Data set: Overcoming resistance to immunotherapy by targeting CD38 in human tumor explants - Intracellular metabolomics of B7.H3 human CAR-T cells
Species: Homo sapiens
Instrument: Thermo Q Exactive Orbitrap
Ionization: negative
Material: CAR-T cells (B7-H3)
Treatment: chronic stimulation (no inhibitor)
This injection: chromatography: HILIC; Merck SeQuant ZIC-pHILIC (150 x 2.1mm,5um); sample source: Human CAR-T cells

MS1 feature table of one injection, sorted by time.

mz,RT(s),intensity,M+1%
228.126,270,9.9e5,-
103.999,270,3.6e5,-
142.014,270,2.1e5,-
199.072,273,5.8e5,-
211.024,274,5.9e5,-
496.076,274,2.4e5,-
243.014,274,2.2e5,-
115.999,275,1.5e5,-
157.014,276,2.4e5,-
139.003,277,3.6e5,-
169.014,278,1.3e6,8
115.070,278,1.1e6,-
189.004,278,1.0e6,-
135.029,278,4.6e5,-
303.035,278,4.3e5,-
400.027,278,3.4e5,-
433.062,278,3.2e5,-
404.046,278,2.2e5,-
213.040,278,1.7e5,-
145.014,280,8.9e5,-
225.040,280,5.9e5,-
315.035,280,4.9e5,-
125.024,280,4.1e5,-
319.030,280,3.3e5,-
187.025,280,2.7e5,-
174.016,280,2.6e5,-
245.010,280,1.6e5,-
184.025,280,1.6e5,-
583.074,280,1.5e5,-
112.051,281,7.4e5,-
134.036,282,1.5e6,-
133.052,282,1.5e6,-
309.022,282,1.3e6,11
147.067,282,1.2e6,-
130.041,282,1.1e6,-
85.029,282,1.1e6,-
202.073,282,1.1e6,-
210.040,282,1.0e6,10
186.078,282,1.0e6,-
198.078,282,1.0e6,-
120.056,282,1.0e6,-
162.067,282,1.0e6,-
153.030,282,9.9e5,-
189.078,282,9.9e5,-
269.029,282,9.9e5,-
108.020,282,9.6e5,-
218.103,282,9.3e5,-
150.067,282,8.4e5,-
187.062,282,8.4e5,-
331.047,282,8.4e5,-
177.078,282,8.0e5,-
172.062,282,7.7e5,-
173.083,282,7.6e5,-
214.073,282,7.4e5,-
216.088,282,7.3e5,-
225.089,282,7.0e5,-
119.025,282,7.0e5,-
161.046,282,6.9e5,-
201.078,282,6.9e5,-
173.046,282,6.4e5,-
82.041,282,6.3e5,-
160.051,282,6.3e5,-
185.083,282,6.1e5,-
184.062,282,6.1e5,-
124.051,282,5.9e5,-
149.046,282,5.4e5,-
125.035,282,5.3e5,-
138.067,282,5.3e5,-
166.061,282,5.2e5,-
146.036,282,5.1e5,-
105.045,282,5.1e5,-
91.030,282,4.9e5,-
158.047,282,4.7e5,-
183.029,282,4.6e5,-
178.062,282,4.5e5,-
337.067,282,4.5e5,17
213.088,282,4.3e5,-
191.057,282,4.2e5,-
174.067,282,4.1e5,-
190.073,282,4.0e5,-
180.077,282,4.0e5,-
350.036,282,4.0e5,-
200.057,282,4.0e5,-
313.037,282,3.9e5,-
241.083,282,3.9e5,-
164.046,282,3.8e5,-
166.051,282,3.8e5,-
243.099,282,3.8e5,-
196.062,282,3.7e5,-
237.089,282,3.6e5,-
95.025,282,3.5e5,-
97.040,282,3.4e5,-
90.009,282,3.4e5,-
240.051,282,3.2e5,-
110.036,282,3.2e5,-
194.939,282,3.1e5,-
164.082,282,3.1e5,-
199.062,282,3.0e5,-
176.046,282,3.0e5,-
203.057,282,3.0e5,-
